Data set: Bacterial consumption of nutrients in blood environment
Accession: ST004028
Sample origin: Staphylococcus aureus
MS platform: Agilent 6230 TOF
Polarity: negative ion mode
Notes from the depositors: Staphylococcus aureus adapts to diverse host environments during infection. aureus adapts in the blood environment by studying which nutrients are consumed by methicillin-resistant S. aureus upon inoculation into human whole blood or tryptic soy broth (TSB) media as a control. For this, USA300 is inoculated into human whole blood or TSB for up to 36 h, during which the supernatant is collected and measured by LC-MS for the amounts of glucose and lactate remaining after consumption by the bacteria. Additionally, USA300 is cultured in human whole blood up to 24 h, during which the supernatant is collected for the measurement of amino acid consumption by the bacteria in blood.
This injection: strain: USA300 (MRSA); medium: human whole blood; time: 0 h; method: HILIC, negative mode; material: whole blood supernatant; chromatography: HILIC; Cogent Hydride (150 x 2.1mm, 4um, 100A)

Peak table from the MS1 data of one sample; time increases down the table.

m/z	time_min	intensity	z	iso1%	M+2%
571.240	1.90	1.5e4	-	-	-
588.244	1.90	1.5e4	-	-	-
601.252	1.90	1.3e4	-	-	-
657.292	1.90	1.3e4	-	-	-
586.251	1.90	1.2e4	-	-	-
709.373	1.90	1.2e4	-	-	-
285.058	1.90	1.1e4	-	-	-
759.227	1.90	1.1e4	-	-	-
485.090	1.91	4.3e4	-	-	-
765.375	1.91	4.0e4	1	59	27
389.075	1.91	3.6e4	-	-	-
305.041	1.91	3.5e4	-	-	-
566.208	1.91	3.4e4	1	39	-
365.049	1.91	3.4e4	-	-	-
573.166	1.91	3.4e4	-	-	-
907.403	1.91	3.2e4	1	52	-
329.060	1.91	2.8e4	-	-	-
344.102	1.91	2.4e4	-	-	-
616.277	1.91	2.4e4	1	61	-
428.104	1.91	2.4e4	-	-	-
146.922	1.91	2.2e4	-	-	-
791.094	1.91	1.8e4	-	-	-
671.285	1.91	1.7e4	-	-	-
116.926	1.91	1.6e4	-	-	-
762.304	1.91	1.5e4	-	-	-
420.098	1.91	1.3e4	-	-	-
631.277	1.91	1.2e4	-	-	-
369.073	1.93	3.4e4	-	-	-
779.389	1.93	3.3e4	-	-	-
521.094	1.93	2.7e4	-	-	-
294.046	1.93	2.1e4	-	-	-
502.175	1.93	2.0e4	-	-	-
751.366	1.93	1.6e4	-	-	-
725.243	1.93	1.6e4	-	-	-
403.089	1.93	1.5e4	-	-	-
889.072	1.93	1.4e4	-	-	-
323.061	1.95	3.9e4	-	-	-
769.110	1.95	3.5e4	-	-	-
469.112	1.95	3.4e4	-	-	-
571.134	1.95	3.2e4	-	-	-
370.070	1.95	2.4e4	-	-	-
515.204	1.95	2.2e4	-	-	-
360.090	1.95	1.9e4	-	-	-
385.090	1.95	1.8e4	-	-	-
321.102	1.95	1.4e4	-	-	-
752.370	1.95	1.3e4	-	-	-
352.087	1.95	1.3e4	-	-	-
324.079	1.95	1.3e4	-	-	-
373.076	1.95	1.0e4	-	-	-
350.972	1.95	1.0e4	-	-	-
165.027	1.96	4.0e4	-	-	-
387.078	1.96	3.9e4	-	-	-
222.976	1.96	3.4e4	-	-	-
258.984	1.96	3.2e4	-	-	-
250.971	1.96	3.1e4	-	-	-
402.996	1.96	2.8e4	-	-	-
503.212	1.96	2.5e4	-	-	-
582.187	1.96	2.4e4	-	-	-
252.048	1.96	2.1e4	-	-	-
793.408	1.96	1.8e4	-	-	-
533.254	1.96	1.7e4	-	-	-
322.081	1.96	1.5e4	-	-	-
712.340	1.96	1.3e4	-	-	-
617.271	1.96	1.1e4	-	-	-
325.072	1.96	1.1e4	-	-	-
152.993	1.98	3.4e4	-	-	-
606.254	1.98	3.2e4	1	49	-
516.218	1.98	2.6e4	-	-	-
265.145	1.98	2.5e4	-	-	-
289.007	1.98	2.4e4	-	-	-
537.227	1.98	2.0e4	-	-	-
530.979	1.98	2.0e4	-	-	-
244.057	1.98	2.0e4	-	-	-
413.020	1.98	1.9e4	-	-	-
517.215	1.98	1.9e4	-	-	-
306.081	1.98	1.6e4	-	-	-
247.034	1.98	1.6e4	-	-	-
497.295	1.98	1.4e4	-	-	-
531.215	1.98	1.4e4	-	-	-
323.159	1.98	1.3e4	-	-	-
118.997	1.98	1.0e4	-	-	-
487.133	2.00	3.2e4	-	-	-
189.030	2.00	3.1e4	-	-	-
451.188	2.00	2.9e4	-	-	-
254.914	2.00	2.9e4	-	-	-
341.060	2.00	2.8e4	-	-	-
261.031	2.00	2.6e4	-	-	-
214.050	2.00	2.5e4	-	-	-
236.086	2.00	2.0e4	-	-	-
353.206	2.00	1.9e4	-	-	-
212.923	2.00	1.9e4	-	-	-
158.949	2.00	1.8e4	-	-	-
103.003	2.00	1.8e4	-	-	-
158.986	2.00	1.7e4	-	-	-
549.250	2.00	1.6e4	-	-	-
272.925	2.00	1.6e4	-	-	-
471.130	2.00	1.6e4	-	-	-
588.256	2.00	1.6e4	-	-	-
238.919	2.00	1.6e4	-	-	-
94.981	2.00	1.5e4	-	-	-
